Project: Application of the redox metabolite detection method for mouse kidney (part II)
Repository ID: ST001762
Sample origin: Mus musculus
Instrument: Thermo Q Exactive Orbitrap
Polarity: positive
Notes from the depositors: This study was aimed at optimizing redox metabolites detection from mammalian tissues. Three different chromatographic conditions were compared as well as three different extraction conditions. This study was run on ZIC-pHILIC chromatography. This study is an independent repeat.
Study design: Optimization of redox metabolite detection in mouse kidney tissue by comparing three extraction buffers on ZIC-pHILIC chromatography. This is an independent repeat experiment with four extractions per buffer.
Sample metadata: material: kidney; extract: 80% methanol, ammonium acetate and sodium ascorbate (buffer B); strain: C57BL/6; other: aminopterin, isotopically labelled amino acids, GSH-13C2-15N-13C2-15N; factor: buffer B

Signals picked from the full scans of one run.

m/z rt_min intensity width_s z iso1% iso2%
444.067 10.72 2.4e5 15 - - -
353.155 10.72 1.9e5 13 - - -
430.862 10.72 1.7e5 19 - - -
290.086 10.72 1.6e5 13 - - -
295.059 10.72 1.4e5 11 - - -
279.047 10.72 1.3e5 9 - - -
308.109 10.72 8.7e4 13 - - -
193.143 10.72 7.1e4 13 - - -
141.091 10.72 6.7e4 15 - - -
226.128 10.75 5.1e5 22 - - -
142.948 10.75 2.7e5 41 - - -
887.127 10.75 2.7e5 17 1 37 -
653.132 10.75 1.5e5 13 - - -
271.069 10.75 1.3e5 11 - - -
290.171 10.75 1.2e5 35 - - -
267.133 10.75 1.0e5 13 - - -
318.202 10.75 8.0e4 13 - - -
333.176 10.79 5.0e5 19 1 17 -
522.203 10.79 4.2e5 17 1 18 -
459.116 10.79 1.7e5 13 - - -
312.116 10.79 1.4e5 13 - - -
122.027 10.79 1.1e5 60 - - -
278.994 10.79 1.0e5 9 - - -
330.079 10.79 9.5e4 13 - - -
325.113 10.79 8.5e4 13 - - -
329.182 10.79 7.2e4 9 - - -
383.229 10.82 9.6e5 15 1 18 -
348.140 10.82 4.6e5 17 - - -
380.112 10.82 4.6e5 13 1 18 -
289.175 10.82 3.9e5 13 - - -
527.159 10.82 3.7e5 15 - - -
297.144 10.82 2.3e5 13 - - -
304.150 10.82 2.2e5 15 - - -
261.037 10.82 2.1e5 22 - - -
360.140 10.82 2.0e5 17 - - -
304.186 10.82 1.8e5 17 - - -
279.071 10.82 1.2e5 17 - - -
512.948 10.82 1.1e5 13 - - -
432.066 10.82 1.1e5 13 - - -
588.086 10.82 1.1e5 11 - - -
333.086 10.82 1.1e5 17 - - -
159.113 10.82 1.1e5 9 - - -
318.122 10.82 1.1e5 11 - - -
316.994 10.82 1.0e5 19 - - -
84.081 10.82 1.0e5 13 - - -
528.187 10.82 8.9e4 11 - - -
226.180 10.82 8.6e4 28 - - -
303.166 10.82 7.8e4 13 - - -
209.153 10.82 7.4e4 17 - - -
403.232 10.82 6.6e4 15 - - -
746.302 10.84 3.0e5 43 - - -
746.051 10.84 1.2e5 9 - - -
233.149 10.86 1.0e6 17 1 11 -
219.005 10.86 9.0e5 13 1 8 -
237.016 10.86 8.5e5 13 1 8 -
275.171 10.86 8.1e5 15 1 11 -
273.037 10.86 7.5e5 17 - - -
377.112 10.86 5.3e5 13 1 20 -
313.029 10.86 4.5e5 15 - - -
308.127 10.86 4.4e5 15 - - -
346.041 10.86 2.5e5 15 - - -
130.086 10.86 2.0e5 43 - - -
226.056 10.86 1.9e5 19 - - -
214.047 10.86 1.8e5 11 - - -
404.214 10.86 1.6e5 19 - - -
112.050 10.86 1.6e5 30 - - -
140.995 10.86 1.4e5 13 - - -
948.714 10.86 1.3e5 19 - - -
414.971 10.86 1.2e5 19 - - -
191.139 10.86 1.2e5 24 - - -
255.026 10.86 1.0e5 13 - - -
291.047 10.86 7.7e4 13 - - -
231.011 10.90 9.4e5 13 - - -
453.198 10.90 7.6e5 13 1 21 -
219.026 10.90 5.7e5 13 - - -
339.140 10.90 4.9e5 22 - - -
411.114 10.90 3.4e5 17 - - -
746.385 10.90 2.8e5 52 - - -
279.154 10.90 2.7e5 15 - - -
469.050 10.90 2.5e5 13 - - -
260.044 10.90 2.4e5 19 - - -
279.112 10.90 2.3e5 15 - - -
814.148 10.90 2.3e5 11 - - -
336.104 10.90 2.0e5 13 - - -
235.128 10.90 1.9e5 13 - - -
244.079 10.90 1.5e5 13 - - -
246.985 10.90 1.5e5 13 - - -
746.135 10.90 1.4e5 26 - - -
310.176 10.90 1.4e5 13 - - -
399.081 10.90 1.3e5 13 - - -
304.161 10.90 1.2e5 22 - - -
310.086 10.90 1.2e5 39 - - -
411.074 10.90 1.2e5 11 - - -
149.064 10.90 1.1e5 37 - - -
366.133 10.90 1.1e5 17 - - -
255.134 10.90 1.0e5 28 - - -
378.151 10.90 1.0e5 13 - - -
559.158 10.90 9.5e4 15 - - -
434.335 10.90 9.1e4 30 - - -
237.028 10.90 8.8e4 15 - - -
325.143 10.90 8.1e4 9 - - -
391.146 10.90 8.0e4 11 - - -
562.155 10.93 6.0e5 15 1 19 -
246.144 10.93 4.9e5 28 - - -
400.146 10.93 4.3e5 15 - - -
176.037 10.93 3.2e5 13 - - -
273.144 10.93 3.1e5 17 - - -
315.095 10.93 2.8e5 17 - - -
261.144 10.93 2.7e5 15 - - -
255.101 10.93 2.1e5 15 - - -
330.166 10.93 1.8e5 17 - - -
948.464 10.93 1.8e5 13 - - -
948.214 10.93 1.7e5 19 - - -
423.118 10.93 1.5e5 13 - - -
421.156 10.93 1.5e5 15 - - -
282.145 10.93 1.4e5 17 - - -
391.102 10.93 1.4e5 9 - - -
384.176 10.93 1.3e5 13 - - -
116.071 10.93 1.2e5 22 - - -
331.036 10.93 1.0e5 13 - - -
455.154 10.93 1.0e5 11 - - -
386.146 10.93 1.0e5 9 - - -
337.160 10.93 9.2e4 15 - - -
346.125 10.93 8.4e4 9 - - -
282.221 10.93 7.8e4 37 - - -
233.059 10.93 7.7e4 11 - - -
144.102 10.93 7.4e4 11 - - -
72.081 10.93 6.8e4 13 - - -
261.120 10.93 6.7e4 13 - - -
144.065 10.97 2.4e5 22 - - -
152.071 10.97 2.4e5 48 - - -
654.060 10.97 1.4e5 13 - - -
236.222 10.97 1.0e5 17 - - -
335.181 10.97 8.9e4 11 - - -
589.044 11.00 5.9e5 17 1 17 -
162.076 11.00 5.3e5 19 - - -
529.971 11.00 2.1e5 22 - - -
303.047 11.00 1.9e5 22 - - -
611.025 11.00 1.8e5 9 - - -
426.991 11.00 1.6e5 13 - - -
567.063 11.00 1.4e5 13 - - -
97.028 11.00 1.2e5 13 - - -
450.208 11.00 1.2e5 9 - - -
178.131 11.00 8.1e4 9 - - -
141.091 11.00 6.5e4 11 - - -
257.124 11.04 5.2e5 19 1 14 -
412.052 11.04 4.6e5 13 - - -
424.041 11.04 4.6e5 17 1 22 31
262.050 11.04 3.6e5 45 - - -
274.014 11.04 3.1e5 17 - - -
417.007 11.04 2.2e5 13 - - -
688.896 11.04 2.0e5 15 - - -
191.066 11.04 1.5e5 13 - - -
235.169 11.04 1.4e5 71 - - -
297.108 11.04 1.3e5 9 - - -
390.104 11.04 1.3e5 11 - - -
157.080 11.04 1.2e5 19 - - -
735.572 11.04 8.3e4 58 - - -
151.112 11.04 7.7e4 15 - - -
104.103 11.08 7.4e5 6 - - -
506.099 11.08 3.2e5 15 - - -
261.180 11.08 1.8e5 11 - - -
160.060 11.08 1.8e5 13 - - -
382.100 11.08 1.7e5 22 - - -
356.106 11.08 1.5e5 11 - - -
271.140 11.08 1.4e5 15 - - -
86.060 11.08 1.2e5 26 - - -
451.182 11.08 9.5e4 9 - - -
570.999 11.08 9.0e4 15 - - -
333.140 11.08 8.6e4 9 - - -
241.154 11.08 8.6e4 52 - - -
463.147 11.08 8.1e4 9 - - -
436.342 11.08 7.1e4 17 - - -
305.182 11.11 7.0e5 17 - - -
288.155 11.11 4.3e5 17 - - -
746.469 11.11 3.6e5 35 - - -
505.085 11.11 2.2e5 15 - - -
265.139 11.11 1.8e5 15 - - -
139.112 11.11 1.5e5 65 - - -
295.150 11.11 1.5e5 19 - - -
139.018 11.11 1.4e5 174 - - -
506.006 11.11 1.3e5 9 - - -
131.118 11.11 9.1e4 13 - - -
143.107 11.11 8.0e4 37 - - -
180.110 11.11 7.7e4 17 - - -
203.175 11.11 7.6e4 9 - - -
252.159 11.11 7.5e4 9 - - -
727.123 11.15 5.2e5 13 1 31 -
405.161 11.15 4.3e5 15 - - -
715.219 11.15 4.0e5 13 - - -
483.182 11.15 3.5e5 15 - - -
721.171 11.15 3.5e5 13 - - -
538.083 11.15 3.1e5 13 - - -
746.219 11.15 2.7e5 39 3 130 -
182.081 11.15 1.9e5 15 - - -
442.042 11.15 1.7e5 15 - - -
402.077 11.15 1.4e5 9 - - -
447.347 11.15 1.1e5 67 - - -
136.076 11.15 8.5e4 13 - - -
152.056 11.18 8.9e5 15 - - -
